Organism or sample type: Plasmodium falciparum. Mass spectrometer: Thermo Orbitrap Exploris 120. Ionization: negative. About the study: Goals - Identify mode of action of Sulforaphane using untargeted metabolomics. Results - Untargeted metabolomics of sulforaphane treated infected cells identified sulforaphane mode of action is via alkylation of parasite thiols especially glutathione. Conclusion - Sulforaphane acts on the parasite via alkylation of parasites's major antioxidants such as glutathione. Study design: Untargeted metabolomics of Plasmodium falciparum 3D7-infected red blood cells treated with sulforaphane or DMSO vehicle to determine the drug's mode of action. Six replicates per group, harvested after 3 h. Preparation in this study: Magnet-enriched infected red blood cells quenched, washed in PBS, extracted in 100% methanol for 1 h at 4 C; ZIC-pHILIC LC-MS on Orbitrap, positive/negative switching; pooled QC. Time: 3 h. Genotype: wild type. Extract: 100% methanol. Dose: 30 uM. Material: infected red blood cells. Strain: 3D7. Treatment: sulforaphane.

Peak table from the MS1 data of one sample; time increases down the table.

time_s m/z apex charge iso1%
676 315.069 1.3e5 - -
676 357.134 1.1e5 - -
676 661.395 9.8e4 - -
676 297.022 7.8e4 - -
676 645.402 7.2e4 - -
676 138.860 7.0e4 - -
677 417.163 6.0e5 1 18
677 273.038 2.1e5 - -
677 498.147 1.6e5 - -
677 616.198 1.5e5 - -
677 558.065 1.3e5 - -
677 152.002 1.2e5 - -
677 299.025 9.5e4 - -
677 283.030 7.9e4 - -
677 817.220 7.7e4 - -
677 498.136 7.7e4 - -
677 183.103 7.1e4 - -
678 185.057 4.7e5 - -
678 203.067 4.4e5 - -
678 331.150 3.7e5 1 20
678 433.132 2.3e5 - -
678 272.089 2.2e5 - -
678 609.088 1.8e5 - -
678 293.099 1.5e5 - -
678 219.034 1.4e5 - -
678 713.514 1.1e5 - -
678 955.689 1.1e5 - -
678 612.124 1.0e5 - -
678 166.023 9.2e4 - -
678 201.040 8.2e4 - -
678 229.072 7.1e4 - -
678 272.054 7.0e4 - -
678 255.822 6.6e4 - -
679 246.057 3.8e5 - -
679 487.287 2.6e5 - -
679 824.551 2.5e5 1 44
679 386.130 2.3e5 - -
679 147.043 2.2e5 - -
679 203.056 1.8e5 - -
679 634.153 1.5e5 - -
679 387.070 1.4e5 - -
679 599.386 9.9e4 - -
679 612.406 9.3e4 - -
679 130.957 7.2e4 - -
679 684.192 7.0e4 - -
679 221.067 6.7e4 - -
680 193.065 5.8e5 - -
680 154.062 3.8e5 - -
680 191.056 3.5e5 - -
680 173.045 3.5e5 - -
680 487.100 3.1e5 - -
680 354.072 3.0e5 - -
680 221.155 1.8e5 - -
680 171.066 1.6e5 - -
680 159.030 1.3e5 - -
680 189.077 1.2e5 - -
680 331.046 9.7e4 - -
680 595.057 8.8e4 - -
680 168.028 8.2e4 - -
680 469.339 7.6e4 - -
680 203.092 7.4e4 - -
680 481.136 7.0e4 - -
681 79.276 7.6e5 - -
681 265.083 6.6e5 - -
681 204.004 6.3e5 - -
681 423.208 6.0e5 1 26
681 248.023 5.5e5 1 12
681 305.216 5.0e5 1 17
681 340.041 4.0e5 - -
681 650.139 3.7e5 1 38
681 277.051 3.7e5 - -
681 236.105 3.1e5 - -
681 79.498 2.4e5 - -
681 288.084 2.3e5 - -
681 337.063 2.3e5 - -
681 242.151 2.2e5 - -
681 205.072 2.1e5 - -
681 206.001 2.1e5 - -
681 647.380 2.1e5 1 42
681 501.126 1.9e5 - -
681 290.044 1.9e5 - -
681 370.235 1.6e5 - -
681 523.108 1.6e5 - -
681 188.068 1.4e5 - -
681 417.180 1.4e5 - -
681 245.043 1.4e5 - -
681 468.128 1.4e5 - -
681 98.974 1.3e5 - -
681 139.007 1.3e5 - -
681 849.511 1.2e5 1 64
681 623.343 1.2e5 - -
681 229.012 1.1e5 - -
681 186.041 1.1e5 - -
681 389.270 1.0e5 - -
681 308.099 9.8e4 - -
681 424.238 9.4e4 - -
681 272.063 8.9e4 - -
681 375.081 8.8e4 - -
681 305.065 8.7e4 - -
681 327.181 8.7e4 - -
